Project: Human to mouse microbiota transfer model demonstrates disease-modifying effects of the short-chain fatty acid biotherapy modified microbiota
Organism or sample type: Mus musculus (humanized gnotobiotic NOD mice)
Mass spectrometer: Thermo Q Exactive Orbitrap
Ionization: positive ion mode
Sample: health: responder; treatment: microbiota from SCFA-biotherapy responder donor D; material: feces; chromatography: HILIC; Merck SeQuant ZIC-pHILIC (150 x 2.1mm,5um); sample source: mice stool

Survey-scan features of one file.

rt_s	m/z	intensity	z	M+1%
348	394.1967	1.2e6	-	-
348	186.1130	1.2e6	-	-
348	247.1739	1.2e6	-	-
348	305.1135	1.1e6	-	-
349	258.1340	4.3e6	-	-
349	196.0974	3.2e6	-	-
349	338.1233	2.3e6	-	-
349	281.0918	2.1e6	-	-
349	295.1286	2.1e6	-	-
349	274.1289	1.7e6	-	-
349	287.0704	1.3e6	-	-
349	290.1021	1.1e6	-	-
350	248.0923	3.3e6	-	-
350	292.1176	3.0e6	-	-
350	370.1497	1.7e6	-	-
350	314.1598	1.4e6	-	-
350	320.1621	1.3e6	-	-
351	315.1555	1.6e6	-	-
351	340.1877	1.2e6	-	-
351	330.1545	1.1e6	-	-
351	322.1274	3.2e6	-	-
351	282.1327	2.9e6	-	-
351	326.1585	2.2e6	-	-
351	302.1235	1.7e6	-	-
352	271.1292	2.0e6	-	-
352	262.1076	1.8e6	-	-
352	283.1658	1.6e6	-	-
352	332.1132	1.3e6	-	-
352	327.1074	1.2e6	-	-
353	309.1437	2.0e6	-	-
353	262.1652	1.7e6	-	-
353	338.1385	1.7e6	-	-
353	261.1451	1.6e6	-	-
353	273.1451	1.4e6	-	-
353	277.1764	1.3e6	-	-
353	192.0690	1.2e6	-	-
354	381.1662	1.3e6	-	-
354	394.1501	1.3e6	-	-
354	287.1610	1.2e6	-	-
354	353.1414	1.1e6	-	-
355	203.1395	2.4e6	-	-
355	140.0708	2.0e6	-	-
355	264.1231	1.8e6	-	-
355	239.1028	1.4e6	-	-
356	310.1284	4.4e6	-	-
356	226.1079	3.9e6	-	-
356	296.1128	3.7e6	-	-
356	214.1079	3.3e6	-	-
356	216.1234	2.9e6	-	-
356	308.1122	2.5e6	-	-
356	182.0816	2.4e6	-	-
356	228.1235	2.4e6	-	-
356	314.1233	2.1e6	-	-
356	229.1183	2.0e6	-	-
356	354.1541	1.8e6	-	-
356	224.1285	1.4e6	-	-
356	194.1262	1.4e6	-	-
356	234.1340	1.3e6	-	-
357	235.1081	5.0e6	-	-
357	202.1079	2.4e6	-	-
357	340.1383	2.4e6	-	-
357	326.1227	2.3e6	-	-
357	284.1119	2.3e6	-	-
357	273.0861	1.9e6	-	-
357	237.1238	1.6e6	-	-
357	264.0869	1.4e6	-	-
357	323.1238	1.2e6	-	-
357	168.1234	1.1e6	-	-
358	294.0972	4.4e6	-	-
358	278.1020	2.2e6	-	-
358	201.0763	1.9e6	-	-
358	286.1281	1.7e6	-	-
358	217.0640	1.6e6	-	-
358	154.0866	1.3e6	-	-
359	190.1079	1.7e6	-	-
359	165.0549	1.3e6	-	-
359	213.0978	1.3e6	-	-
359	266.1244	1.1e6	-	-
360	254.1026	3.8e6	-	-
360	244.1184	3.4e6	-	-
360	222.0767	2.9e6	-	-
360	170.0815	2.2e6	-	-
360	383.1536	2.1e6	-	-
360	188.0922	1.9e6	-	-
360	304.1392	1.4e6	-	-
360	251.1263	1.3e6	-	-
360	141.1138	1.2e6	-	-
360	238.1289	1.2e6	-	-
360	128.0708	1.2e6	-	-
361	174.1129	3.9e6	-	-
361	268.1179	2.9e6	-	-
361	242.1025	2.8e6	-	-
361	238.1078	2.6e6	-	-
361	298.1279	2.5e6	-	-
361	255.1340	2.4e6	-	-
361	252.0869	2.1e6	-	-
361	276.0873	1.5e6	-	-
361	284.1255	1.3e6	-	-
361	220.0899	1.3e6	-	-
361	329.1346	1.1e6	-	-
